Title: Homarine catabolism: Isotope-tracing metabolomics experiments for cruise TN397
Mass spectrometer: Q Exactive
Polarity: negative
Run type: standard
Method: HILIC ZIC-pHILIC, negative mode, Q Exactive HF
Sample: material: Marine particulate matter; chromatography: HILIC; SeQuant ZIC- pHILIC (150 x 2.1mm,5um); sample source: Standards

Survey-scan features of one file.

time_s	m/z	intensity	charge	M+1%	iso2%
230	142.0501	1.7e5	-	-	-
230	61.0368	7.9e4	-	-	-
230	106.9798	6.1e4	-	-	-
230	333.0437	6.0e4	-	-	-
230	101.0345	5.3e4	-	-	-
232	87.0188	7.2e4	-	-	-
232	199.1700	6.7e4	-	-	-
232	377.1063	6.5e4	-	-	-
232	71.0127	6.2e4	-	-	-
232	95.9790	4.2e5	-	-	-
232	115.0291	1.0e5	-	-	-
232	121.0590	8.1e4	-	-	-
232	201.0890	7.3e4	-	-	-
232	196.0624	6.8e4	-	-	-
232	230.1047	6.0e4	-	-	-
232	137.0540	5.1e4	-	-	-
232	132.0194	4.8e4	-	-	-
233	223.0738	5.8e4	-	-	-
233	222.9699	4.4e4	-	-	-
233	131.0434	4.3e4	-	-	-
234	248.7659	8.1e4	-	-	-
234	249.1779	6.1e4	-	-	-
235	61.0174	4.1e5	-	-	-
235	150.0300	6.8e4	-	-	-
235	147.0556	5.2e4	-	-	-
235	119.0479	5.0e4	-	-	-
236	117.0910	5.0e4	-	-	-
237	96.9590	1.4e5	-	-	-
237	134.0544	6.7e4	-	-	-
237	108.0323	5.1e4	-	-	-
237	132.0387	4.3e4	-	-	-
238	173.0462	1.5e5	-	-	-
238	95.0603	1.3e5	-	-	-
238	188.0934	1.0e5	-	-	-
238	61.0043	9.3e4	-	-	-
238	183.0671	9.2e4	-	-	-
238	293.1765	8.2e4	-	-	-
238	187.0733	5.9e4	-	-	-
238	141.0661	5.8e4	-	-	-
238	129.0548	4.7e4	-	-	-
239	205.1595	1.7e5	-	-	-
239	238.1277	6.6e4	-	-	-
239	108.0446	5.8e4	-	-	-
239	88.0474	4.9e4	-	-	-
240	134.8937	7.8e4	-	-	-
242	96.9687	2.9e5	-	-	-
242	114.9352	1.0e5	-	-	-
243	121.0397	2.4e5	-	-	-
243	198.0782	1.8e5	-	-	-
243	174.0666	1.0e5	-	-	-
243	155.0355	9.8e4	-	-	-
243	169.0513	7.7e4	-	-	-
243	126.0299	7.0e4	-	-	-
243	139.0616	6.7e4	-	-	-
243	193.0728	6.0e4	-	-	-
243	128.0344	5.7e4	-	-	-
244	93.0083	3.9e5	-	-	-
244	76.9868	3.4e5	-	-	-
244	123.0666	1.6e5	-	-	-
244	174.0780	1.6e5	-	-	-
244	117.0195	9.9e4	-	-	-
244	199.0734	8.1e4	-	-	-
244	203.0934	7.8e4	-	-	-
244	211.0735	5.9e4	-	-	-
244	99.0553	5.4e4	-	-	-
244	164.0651	5.1e4	-	-	-
244	61.0431	4.7e4	-	-	-
246	123.0111	1.1e5	-	-	-
247	78.9177	6.2e4	-	-	-
247	117.9277	5.8e4	-	-	-
247	103.0389	4.9e4	-	-	-
247	77.9685	4.3e4	-	-	-
247	135.9700	1.1e5	-	-	-
247	80.9157	7.4e4	-	-	-
247	227.1049	6.6e4	-	-	-
247	96.0444	6.5e4	-	-	-
247	105.9824	6.3e4	-	-	-
247	100.0029	5.8e4	-	-	-
247	172.0704	5.3e4	-	-	-
247	114.0550	5.0e4	-	-	-
247	176.0934	4.9e4	-	-	-
248	119.0604	1.7e5	-	-	-
248	201.0890	8.8e4	-	-	-
248	196.0624	8.3e4	-	-	-
249	210.0784	9.0e4	-	-	-
249	101.0346	6.6e4	-	-	-
249	124.0586	6.1e4	-	-	-
250	164.0570	5.7e4	-	-	-
251	211.9119	4.3e4	-	-	-
251	113.0236	4.2e4	-	-	-
252	171.1384	7.1e4	-	-	-
254	61.0012	3.4e5	-	-	-
254	214.0810	1.1e5	-	-	-
254	150.0300	4.4e4	-	-	-
256	473.2828	4.5e4	-	-	-
256	211.0735	4.4e4	-	-	-
257	94.0398	1.4e5	-	-	-
257	110.0237	5.9e4	-	-	-
257	110.0713	5.6e4	-	-	-
257	123.0303	5.1e4	-	-	-
258	284.2679	1.5e5	-	-	-
258	194.9055	5.6e4	-	-	-
258	176.0936	5.0e4	-	-	-
258	124.0592	4.2e4	-	-	-
259	117.0196	1.0e5	-	-	-
259	117.0448	9.4e4	-	-	-
259	96.0444	5.9e4	-	-	-
259	148.0701	4.8e4	-	-	-
259	138.9399	4.6e4	-	-	-
259	108.0322	4.3e4	-	-	-
262	116.0243	2.3e5	-	-	-
262	143.0354	8.7e4	-	-	-
262	196.0625	6.4e4	-	-	-
262	179.0569	6.0e4	-	-	-
262	230.1048	5.8e4	-	-	-
262	199.0620	5.3e4	-	-	-
262	126.0299	5.3e4	-	-	-
262	239.1130	5.1e4	-	-	-
262	227.2017	5.0e4	-	-	-
262	108.0444	4.4e4	-	-	-
263	73.0157	9.9e4	-	-	-
263	248.7662	8.7e4	-	-	-
263	222.9699	5.6e4	-	-	-
263	221.1547	5.3e4	-	-	-
263	77.9684	5.2e4	-	-	-
263	80.0104	4.8e4	-	-	-
263	235.9535	4.6e4	-	-	-
264	117.0196	8.3e4	-	-	-
264	96.0192	6.9e4	-	-	-
264	150.0300	6.9e4	-	-	-
264	87.0188	5.9e4	-	-	-
264	105.9822	5.0e4	-	-	-
264	249.1783	4.7e4	-	-	-
264	126.0663	4.6e4	-	-	-
264	178.0726	4.5e4	-	-	-
264	106.0969	4.4e4	-	-	-
265	137.0711	7.4e4	-	-	-
265	228.0697	5.2e4	-	-	-
266	61.0174	4.2e5	-	-	-
266	165.0187	7.0e4	-	-	-
266	115.0058	5.0e4	-	-	-
267	76.0028	1.5e5	-	-	-
267	125.0711	7.9e4	-	-	-
267	99.0553	5.9e4	-	-	-
267	132.0194	5.7e4	-	-	-
267	226.9610	5.0e4	-	-	-
267	211.0734	4.8e4	-	-	-
267	110.0713	4.6e4	-	-	-
269	61.0012	3.7e5	-	-	-
269	94.0035	7.3e4	-	-	-
270	129.0548	5.5e4	-	-	-
270	248.9006	4.6e4	-	-	-
270	214.0802	9.8e4	-	-	-
270	68.0242	8.2e4	-	-	-
270	72.9919	6.9e4	-	-	-
271	91.0389	7.0e4	-	-	-
271	238.1278	5.8e4	-	-	-
271	122.0544	5.2e4	-	-	-
272	213.0738	1.1e5	-	-	-
273	95.9790	4.5e5	-	-	-
273	61.0271	8.1e4	-	-	-
273	228.0888	6.3e4	-	-	-
273	218.1046	5.8e4	-	-	-
274	141.0006	9.3e4	-	-	-
275	200.0574	5.7e4	-	-	-
275	176.0572	5.6e4	-	-	-
275	108.0445	5.0e4	-	-	-
275	179.0935	4.3e4	-	-	-
276	114.9352	1.2e5	-	-	-
276	77.9685	5.5e4	-	-	-
277	112.0142	6.2e4	-	-	-
277	154.9466	5.3e4	-	-	-
277	179.0569	4.3e4	-	-	-
278	76.9868	3.7e5	-	-	-
278	139.0504	9.0e4	-	-	-
278	125.0710	6.6e4	-	-	-
278	228.0697	6.2e4	-	-	-
278	114.0550	5.1e4	-	-	-
278	150.0300	5.1e4	-	-	-
278	100.0029	5.0e4	-	-	-
279	115.0503	6.4e4	-	-	-
279	112.0394	5.7e4	-	-	-
280	114.9351	8.4e4	-	-	-
280	473.2832	4.5e4	-	-	-
281	82.9598	6.8e4	-	-	-
281	239.1399	6.5e4	-	-	-
281	249.1784	4.3e4	-	-	-
282	248.7667	6.2e4	-	-	-
282	196.0624	6.1e4	-	-	-
282	176.0825	4.8e4	-	-	-
283	156.0559	1.2e5	-	-	-
283	117.0196	8.1e4	-	-	-
283	169.0514	6.4e4	-	-	-
283	93.0195	6.3e4	-	-	-
284	61.0270	9.5e4	-	-	-
284	96.0444	5.9e4	-	-	-
285	325.1846	7.0e4	-	-	-
286	144.0658	6.9e4	-	-	-
286	178.0616	4.5e4	-	-	-
286	292.1922	4.1e4	-	-	-
